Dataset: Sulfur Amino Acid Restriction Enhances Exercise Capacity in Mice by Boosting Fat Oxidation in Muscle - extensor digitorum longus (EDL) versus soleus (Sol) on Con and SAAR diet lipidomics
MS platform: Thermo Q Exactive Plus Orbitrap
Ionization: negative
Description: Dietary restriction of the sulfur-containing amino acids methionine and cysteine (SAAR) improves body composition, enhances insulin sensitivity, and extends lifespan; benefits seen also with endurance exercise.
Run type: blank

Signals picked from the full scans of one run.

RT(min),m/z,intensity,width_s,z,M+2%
15.90,287.114,3.3e4,161,-,-
15.90,665.966,3.0e4,85,-,-
15.90,331.140,2.7e4,13,-,-
15.93,699.478,5.3e4,79,-,-
15.93,730.532,4.8e4,23,-,-
15.93,713.621,4.4e4,14,-,-
15.93,847.824,4.2e4,10,-,-
15.93,283.118,3.5e4,44,-,-
15.93,582.369,3.5e4,167,-,-
15.93,519.149,3.1e4,102,-,-
15.93,981.770,3.0e4,23,-,-
15.93,325.311,2.9e4,21,-,-
15.93,706.959,2.9e4,51,-,-
15.93,864.446,2.8e4,11,-,-
15.93,843.635,2.8e4,27,-,-
15.93,656.947,2.5e4,16,-,-
15.93,256.913,2.3e4,16,-,-
15.95,734.570,3.9e4,150,-,-
15.97,700.482,3.9e4,11,-,-
15.97,613.506,3.7e4,13,-,-
15.97,681.981,3.0e4,10,-,-
15.97,239.092,2.7e4,18,-,-
16.00,738.661,4.0e4,6,-,-
16.00,719.692,3.8e4,10,-,-
16.00,261.892,3.7e4,72,-,-
16.02,683.596,4.2e4,31,-,-
16.02,277.145,3.8e4,77,-,-
16.02,751.362,3.8e4,18,-,-
16.02,863.448,3.1e4,167,-,-
16.05,651.521,5.2e4,18,-,-
16.05,761.925,3.0e4,17,-,-
16.07,858.598,3.7e4,31,-,-
16.07,646.954,3.6e4,162,-,-
16.07,273.098,3.1e4,17,-,-
16.09,693.652,4.3e4,9,-,-
16.09,655.979,3.1e4,16,-,-
16.09,662.913,2.9e4,31,-,-
16.12,652.563,2.8e4,16,-,-
16.12,798.606,2.4e4,9,-,-
16.14,639.521,4.1e4,11,-,-
16.14,949.766,3.1e4,14,-,-
16.14,353.216,2.7e4,27,-,-
16.14,253.145,2.6e4,14,-,-
16.16,451.452,2.8e4,13,-,-
16.19,649.590,5.7e4,30,-,-
16.19,477.392,3.8e4,8,-,-
16.19,805.766,3.1e4,11,-,-
16.19,571.868,2.9e4,37,-,-
16.19,301.145,2.9e4,52,-,-
16.19,663.569,2.7e4,17,-,-
16.21,421.405,5.1e4,18,-,-
16.21,689.682,3.2e4,8,-,-
16.23,721.646,3.0e4,13,-,-
16.23,763.272,2.6e4,24,-,-
16.23,270.216,2.3e4,10,-,-
16.26,979.791,5.8e4,14,1,-
16.26,825.600,4.8e4,8,-,-
16.26,933.769,2.6e4,7,-,-
16.28,479.484,5.4e4,45,-,-
16.28,993.803,5.3e4,24,1,-
16.28,809.637,5.2e4,18,-,-
16.28,423.112,3.3e4,10,-,-
16.28,232.925,3.1e4,13,-,-
16.28,313.130,2.8e4,25,-,-
16.28,403.197,2.6e4,16,-,-
16.31,775.755,3.1e4,14,-,-
16.33,791.750,3.3e4,14,-,-
16.33,843.634,2.9e4,11,-,-
16.33,267.144,2.8e4,10,-,-
16.33,736.221,2.3e4,34,-,-
16.35,407.282,2.9e4,37,-,-
16.35,220.936,2.8e4,14,-,-
16.38,215.129,4.0e4,109,-,-
16.40,319.817,3.5e4,76,-,-
16.40,261.775,3.3e4,30,-,-
16.40,832.559,3.2e4,17,-,-
16.42,752.373,4.4e4,8,-,-
16.42,321.814,3.1e4,40,-,-
16.42,747.540,2.8e4,20,-,-
16.42,455.166,2.7e4,11,-,-
16.45,863.448,4.1e4,66,-,-
16.45,255.087,3.3e4,13,-,-
16.45,263.772,3.0e4,34,-,-
16.45,656.947,2.7e4,10,-,-
16.47,379.083,4.0e4,193,-,-
16.47,397.332,3.4e4,30,-,-
16.47,968.885,3.2e4,11,-,-
16.47,211.098,3.0e4,23,-,-
16.47,387.203,2.8e4,16,-,-
16.52,629.492,3.3e4,8,-,-
16.52,301.145,3.3e4,8,-,-
16.52,325.166,3.2e4,11,-,-
16.52,301.129,3.0e4,27,-,-
16.52,295.155,3.0e4,10,-,-
16.52,273.098,2.9e4,27,-,-
16.54,754.660,3.8e4,18,-,-
16.54,565.520,2.8e4,13,-,-
16.56,752.363,5.2e4,11,-,-
16.56,508.518,4.4e4,40,-,-
16.56,283.417,4.3e4,72,-,-
16.56,255.364,4.1e4,72,-,-
16.56,662.913,4.0e4,41,-,-
16.56,663.969,3.2e4,83,-,-
16.59,641.537,4.7e4,16,-,-
16.59,729.541,3.1e4,18,-,-
16.61,637.590,5.5e4,13,-,-
16.61,338.240,3.6e4,213,-,-
16.61,431.228,3.5e4,40,-,-
16.61,213.113,3.4e4,17,-,-
16.63,847.819,4.0e4,42,-,-
16.63,519.149,3.6e4,30,-,-
16.63,277.181,3.3e4,24,-,-
16.66,780.709,4.4e4,11,-,-
16.66,255.104,4.0e4,18,-,-
16.66,655.979,4.0e4,37,-,-
16.66,453.395,3.8e4,18,-,-
16.66,761.740,3.6e4,11,-,-
16.66,327.191,3.2e4,40,-,-
16.66,290.969,3.2e4,35,-,-
16.66,298.247,3.0e4,20,-,-
16.66,403.197,3.0e4,17,-,-
16.66,809.283,2.7e4,7,-,-
16.68,311.150,3.6e4,217,-,-
16.68,468.282,3.5e4,45,-,-
16.68,267.144,3.2e4,16,-,-
16.68,290.030,3.0e4,16,-,-
16.68,796.594,2.8e4,65,-,-
16.68,736.221,2.6e4,23,-,-
16.71,325.165,3.6e4,23,-,-
16.71,389.182,3.5e4,28,-,-
16.71,259.155,3.0e4,16,-,-
16.71,834.331,2.8e4,23,-,-
16.73,255.087,3.2e4,6,-,-
16.75,551.880,3.6e4,47,-,-
16.75,814.602,3.5e4,27,-,-
16.75,766.614,3.4e4,44,-,-
16.75,706.959,3.1e4,21,-,-
16.75,763.276,3.0e4,21,-,-
16.75,225.113,2.6e4,13,-,-
16.78,768.673,5.5e4,13,-,-
16.78,345.156,3.7e4,206,-,-
16.78,721.647,3.4e4,25,-,-
16.78,234.158,3.2e4,21,-,-
16.78,548.016,3.1e4,11,-,-
16.80,738.673,5.1e4,13,-,-
16.85,503.230,4.5e4,181,-,-
16.85,742.662,3.8e4,11,-,-
16.85,387.026,2.5e4,8,-,-
16.87,712.648,4.8e4,11,-,-
16.87,382.131,3.7e4,38,-,-
16.87,571.868,3.0e4,13,-,-
16.89,733.623,4.4e4,11,-,-
16.89,734.950,2.4e4,6,-,-
16.92,683.597,5.3e4,30,-,-
16.92,226.824,3.9e4,57,-,-
16.92,387.203,3.3e4,24,-,-
16.92,659.550,2.8e4,18,-,-
16.92,809.283,2.8e4,10,-,-
16.92,262.856,2.7e4,11,-,-
16.94,998.863,3.6e4,20,-,-
16.94,404.105,3.5e4,196,-,-
16.94,311.223,2.9e4,11,-,-
16.94,259.155,2.8e4,14,-,-
16.94,207.031,2.7e4,14,-,-
16.94,293.029,2.7e4,18,-,-
16.96,270.216,2.7e4,10,-,-
16.99,521.530,4.8e4,48,-,-
16.99,766.626,4.6e4,10,-,-
16.99,584.261,4.2e4,6,-,-
16.99,586.261,4.2e4,7,-,-
16.99,255.361,3.5e4,13,-,-
16.99,389.182,3.2e4,17,-,-
17.01,791.637,4.7e4,71,-,-
17.01,411.348,3.4e4,23,-,-
17.01,277.181,3.1e4,10,-,-
17.01,447.271,3.0e4,24,-,-
17.01,321.814,2.9e4,27,-,-
17.06,790.773,5.2e4,13,-,-
17.06,755.550,3.3e4,11,-,-
17.06,263.772,3.2e4,18,-,-
17.06,427.307,2.8e4,11,-,-
17.08,261.775,3.0e4,21,-,-
17.11,789.770,5.9e4,37,-,-
17.13,752.677,4.4e4,7,-,-
17.13,796.594,3.4e4,25,-,-
17.13,686.569,2.5e4,13,-,-
17.15,832.559,4.1e4,14,-,-
17.15,301.129,3.0e4,31,-,-
17.15,811.588,2.5e4,21,-,-
17.18,682.637,4.5e4,8,-,-
17.18,241.181,4.0e4,65,-,-
17.18,554.878,3.7e4,31,-,-
17.18,273.098,3.4e4,31,-,-
17.20,726.665,5.1e4,7,-,-
17.20,491.317,3.1e4,11,-,-
17.20,826.635,2.8e4,11,-,-
17.22,856.424,4.3e4,10,-,-
17.22,864.446,3.9e4,78,-,-
17.22,662.970,3.5e4,8,-,-
17.22,381.231,3.4e4,55,-,-
